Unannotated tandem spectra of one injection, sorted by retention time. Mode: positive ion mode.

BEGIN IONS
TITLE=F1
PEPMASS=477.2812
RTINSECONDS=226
86.102 6
101.075 3
116.075 33
117.077 2
120.085 40
121.088 5
126.026 2
142.127 5
143.123 3
187.148 100
188.151 13
193.126 2
215.142 26
216.145 4
263.142 30
264.145 6
354.230 4
END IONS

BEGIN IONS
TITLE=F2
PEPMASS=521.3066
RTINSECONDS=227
86.102 11
100.081 14
116.075 39
118.091 100
119.093 10
120.085 34
128.074 5
159.094 4
211.148 33
229.157 15
231.173 99
232.176 15
239.143 17
241.156 5
257.153 5
259.168 39
260.173 6
261.164 4
263.142 53
264.147 11
406.236 12
407.235 5
END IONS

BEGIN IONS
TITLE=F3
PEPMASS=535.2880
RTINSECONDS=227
86.065 4
86.101 12
112.080 8
116.075 47
120.085 44
121.089 5
130.090 12
132.070 62
136.081 4
159.083 5
225.163 39
226.165 5
227.142 4
243.173 8
245.153 100
246.155 15
253.158 23
263.142 73
264.146 12
271.169 4
273.147 43
274.151 5
END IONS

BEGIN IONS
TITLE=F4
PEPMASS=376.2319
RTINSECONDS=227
70.072 17
72.087 6
86.102 29
110.076 7
116.075 8
120.085 100
121.088 12
123.122 6
146.067 9
149.064 10
166.090 7
172.119 8
185.168 13
217.139 22
219.151 9
229.158 15
233.168 8
245.140 7
263.142 50
264.143 7
279.174 9
303.143 32
END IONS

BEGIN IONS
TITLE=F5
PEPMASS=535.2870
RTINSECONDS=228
86.065 7
86.101 16
112.080 12
116.075 55
120.085 51
121.089 4
130.090 13
132.069 67
159.091 4
225.163 36
226.166 5
227.142 6
243.173 11
245.152 100
246.156 18
253.157 19
263.142 67
264.147 11
271.169 5
273.147 38
274.150 5
533.264 5
END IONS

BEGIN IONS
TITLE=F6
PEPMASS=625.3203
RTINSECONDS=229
116.075 29
120.086 31
204.090 29
222.100 85
251.141 31
263.142 100
264.145 15
279.136 33
281.152 55
282.156 13
299.162 63
309.146 38
317.173 43
327.156 34
335.183 43
345.169 17
363.177 27
426.206 24
456.216 21
474.222 14
622.029 76
623.036 22
END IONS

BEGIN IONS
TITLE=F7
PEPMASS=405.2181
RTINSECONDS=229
84.085 3
86.102 5
110.076 4
115.054 2
120.084 5
130.070 4
132.086 2
136.078 3
147.119 2
156.082 2
159.095 3
202.087 5
246.128 2
275.158 2
333.191 100
334.194 20
384.254 2
402.264 11
403.267 7
END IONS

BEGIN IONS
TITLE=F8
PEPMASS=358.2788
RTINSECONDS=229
84.087 4
85.035 4
86.101 100
93.076 6
96.049 6
105.076 7
107.089 4
109.105 6
110.076 5
120.088 5
130.069 4
130.092 6
132.106 5
147.119 7
151.114 4
170.065 4
199.184 29
200.190 6
227.181 5
245.188 13
253.149 4
289.164 7
END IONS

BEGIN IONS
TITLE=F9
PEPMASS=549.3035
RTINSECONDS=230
86.101 8
100.080 16
116.075 31
120.085 26
126.095 3
144.107 5
146.085 100
147.088 8
213.163 4
239.179 30
240.181 5
241.157 5
257.188 4
259.168 67
260.170 10
263.142 46
264.145 7
267.173 11
287.163 35
288.166 6
414.242 3
434.231 6
END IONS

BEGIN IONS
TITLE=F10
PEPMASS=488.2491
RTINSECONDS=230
86.102 5
108.049 10
116.074 3
120.084 12
122.064 10
126.059 9
130.070 4
132.085 3
138.058 19
139.062 3
145.065 9
148.043 4
159.094 6
166.053 100
166.091 3
167.056 7
170.121 6
199.147 4
206.121 3
273.133 5
295.167 14
486.311 3
END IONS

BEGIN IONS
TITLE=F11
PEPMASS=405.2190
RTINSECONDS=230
86.101 4
110.077 3
120.084 4
130.068 2
136.077 3
159.096 4
188.075 4
202.087 4
229.162 2
275.147 3
333.190 100
334.195 19
335.193 2
347.207 2
384.254 4
402.264 15
403.270 10
END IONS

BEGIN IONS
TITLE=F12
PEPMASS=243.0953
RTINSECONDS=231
103.059 5
118.069 5
130.069 10
145.080 18
157.069 5
170.075 26
171.077 3
172.090 100
173.093 7
182.074 2
190.101 4
197.085 3
198.069 80
199.073 8
200.085 12
216.080 60
217.083 5
END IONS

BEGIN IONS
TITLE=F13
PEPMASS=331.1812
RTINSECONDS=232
137.100 3
155.087 3
211.150 3
241.197 4
251.182 4
259.154 100
259.210 3
260.158 10
261.158 2
269.192 9
287.205 6
END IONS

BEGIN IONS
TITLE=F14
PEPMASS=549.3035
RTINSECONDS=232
86.101 6
100.080 13
116.075 28
120.085 22
126.095 3
144.106 3
146.085 100
147.087 7
213.162 3
239.178 17
241.157 5
259.168 74
260.170 12
263.142 44
264.145 8
267.173 5
269.152 2
287.163 36
288.165 6
434.230 6
END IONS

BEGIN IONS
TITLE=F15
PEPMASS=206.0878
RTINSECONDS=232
91.059 2
118.069 5
128.054 35
129.053 3
132.048 13
146.064 100
147.066 7
END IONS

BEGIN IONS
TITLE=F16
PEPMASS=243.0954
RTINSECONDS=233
103.059 6
118.070 5
130.069 11
145.079 16
157.068 5
170.075 26
171.078 2
172.090 100
173.094 8
182.074 2
190.102 4
197.085 3
198.069 81
199.072 7
200.085 11
216.079 57
217.082 4
END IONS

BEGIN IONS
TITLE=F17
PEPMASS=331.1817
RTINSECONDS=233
109.107 3
119.088 3
137.101 4
145.104 2
157.104 2
159.121 3
201.114 2
211.152 3
223.152 2
241.197 6
243.093 2
251.181 6
259.154 100
259.209 2
260.157 7
269.193 10
273.170 3
287.200 6
END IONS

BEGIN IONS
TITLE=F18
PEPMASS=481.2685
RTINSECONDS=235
85.033 31
86.102 7
110.075 7
120.085 7
126.026 47
144.105 14
149.135 17
156.080 9
167.147 20
181.136 8
187.147 7
213.152 9
225.163 15
231.162 28
269.177 21
297.172 8
302.145 25
315.182 9
320.155 9
355.262 13
356.246 100
357.248 26
END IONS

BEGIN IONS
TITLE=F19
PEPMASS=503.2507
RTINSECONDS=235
86.101 7
116.075 5
120.085 7
136.079 8
144.106 5
148.008 100
150.003 5
159.095 5
173.132 10
201.126 5
229.158 6
234.148 10
235.150 5
238.077 11
244.170 5
318.172 7
319.155 22
342.137 16
360.153 5
374.164 9
444.168 32
445.170 9
END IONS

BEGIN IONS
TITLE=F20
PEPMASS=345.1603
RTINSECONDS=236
84.085 5
86.102 5
110.076 3
120.086 4
121.106 4
131.090 4
132.090 3
135.085 4
149.101 3
157.108 3
159.124 3
202.162 4
215.091 4
215.131 4
273.090 4
273.134 100
274.138 5
281.094 3
287.151 9
299.100 6
309.092 5
327.099 5
END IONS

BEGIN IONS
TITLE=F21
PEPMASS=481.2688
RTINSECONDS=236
85.033 34
86.102 13
110.075 15
120.085 30
126.026 46
144.106 14
149.136 22
156.080 18
167.147 21
173.133 15
201.126 9
213.155 10
225.163 15
231.161 35
269.178 23
302.145 25
320.156 10
355.262 14
356.245 100
357.248 23
479.250 9
479.284 19
END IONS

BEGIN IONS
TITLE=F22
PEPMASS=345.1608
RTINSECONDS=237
93.072 4
119.089 5
123.084 4
131.088 3
136.115 4
140.074 4
157.102 4
159.120 4
166.089 4
175.112 4
180.086 3
182.071 3
184.100 4
215.128 6
273.067 3
273.134 100
274.135 6
281.091 5
287.147 11
299.106 6
309.094 4
327.099 5
END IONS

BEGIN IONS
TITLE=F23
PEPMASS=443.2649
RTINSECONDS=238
86.101 3
107.053 19
130.127 25
131.131 3
136.080 2
149.063 5
206.121 100
207.123 14
277.194 10
278.178 21
279.181 4
295.204 38
296.207 7
END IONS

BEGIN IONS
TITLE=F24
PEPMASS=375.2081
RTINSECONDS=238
120.085 3
303.180 100
304.184 13
END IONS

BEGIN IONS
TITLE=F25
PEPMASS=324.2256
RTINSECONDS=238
86.101 24
91.059 22
93.075 8
95.091 7
105.075 51
107.054 11
107.091 9
109.069 11
119.089 17
129.074 9
131.090 48
132.105 14
133.069 7
133.105 100
134.108 9
147.120 34
149.100 36
151.080 23
151.115 9
157.106 8
175.115 28
193.125 13
END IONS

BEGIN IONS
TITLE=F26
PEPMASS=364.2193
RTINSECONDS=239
107.055 12
110.076 9
119.090 10
120.087 19
121.108 9
130.070 12
149.101 9
149.137 10
157.108 9
203.095 11
231.092 33
232.097 13
233.115 28
241.108 14
250.142 12
251.129 46
259.095 15
273.127 10
274.135 10
346.202 100
362.178 13
362.236 27
END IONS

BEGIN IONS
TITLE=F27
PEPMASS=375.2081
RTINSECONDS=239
120.084 5
303.181 100
304.184 15
END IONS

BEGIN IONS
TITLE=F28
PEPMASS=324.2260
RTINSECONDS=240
86.101 34
91.058 19
105.074 40
107.053 11
107.090 12
109.070 14
119.090 14
129.073 19
131.089 32
132.105 13
133.070 10
133.105 100
134.107 10
137.064 9
147.120 41
149.100 28
151.079 12
151.115 14
157.103 14
175.116 19
193.125 12
241.078 11
END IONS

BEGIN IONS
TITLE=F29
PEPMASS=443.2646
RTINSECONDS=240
86.102 4
107.054 19
110.075 3
120.084 3
130.127 20
131.130 4
137.063 36
149.064 5
179.074 11
206.121 100
207.123 13
250.147 58
251.150 9
267.173 52
268.177 7
275.179 3
277.192 10
278.177 21
279.181 5
295.205 28
296.205 7
441.249 4
END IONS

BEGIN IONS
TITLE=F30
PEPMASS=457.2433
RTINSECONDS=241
86.101 14
98.064 6
107.053 16
110.074 6
120.083 8
125.111 6
126.095 39
143.123 14
144.106 19
149.064 6
183.152 6
199.184 7
206.121 100
207.124 19
229.157 27
291.170 9
292.156 19
309.183 47
310.183 8
343.085 7
454.237 7
455.233 7
END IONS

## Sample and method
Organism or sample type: Mus musculus
Instrument: impact
Preparation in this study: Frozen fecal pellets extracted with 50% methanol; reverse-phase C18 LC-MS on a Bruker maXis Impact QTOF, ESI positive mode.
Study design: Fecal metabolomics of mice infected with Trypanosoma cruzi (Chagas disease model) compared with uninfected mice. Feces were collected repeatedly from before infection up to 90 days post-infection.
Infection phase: post
Material: feces
Extract: 50% methanol
Treatment: Trypanosoma cruzi infection (CL+Luc)
Time: day 7 post-infection
Health: Chagas disease (infected)
Latitude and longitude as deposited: 32.84 N, 117.26 W
Method: LC-MS C18 positive ESI, maXis Impact
